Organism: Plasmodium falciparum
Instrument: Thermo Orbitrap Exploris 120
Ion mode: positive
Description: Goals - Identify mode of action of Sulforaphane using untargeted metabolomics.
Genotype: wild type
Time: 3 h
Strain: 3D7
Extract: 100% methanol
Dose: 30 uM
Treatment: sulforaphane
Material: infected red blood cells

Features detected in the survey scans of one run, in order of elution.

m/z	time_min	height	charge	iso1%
340.271	19.99	3.6e5	-	-
679.481	20.00	4.2e5	-	-
74.096	20.05	8.8e5	-	-
340.277	20.11	2.4e5	-	-
679.542	20.13	4.3e5	-	-
453.364	20.14	8.1e5	1	26
340.273	20.14	3.9e5	-	-
340.249	20.16	3.1e5	-	-
227.168	20.17	4.8e5	-	-
340.246	20.17	4.6e5	2	49
162.149	20.20	1.5e6	-	-
453.364	20.20	9.1e5	1	19
679.481	20.20	4.4e5	-	-
453.317	20.23	4.3e5	-	-
90.091	20.26	1.8e6	-	-
162.149	20.26	1.6e6	-	-
679.542	20.32	3.3e5	-	-
74.096	20.35	7.7e5	-	-
90.634	20.37	2.3e5	-	-
162.149	20.54	2.1e6	-	-
168.069	20.55	3.4e5	-	-
88.076	20.60	1.0e6	-	-
75.613	20.66	1.3e6	-	-
340.246	20.67	4.5e5	-	-
74.096	20.92	8.5e5	-	-
88.076	20.93	9.3e5	-	-
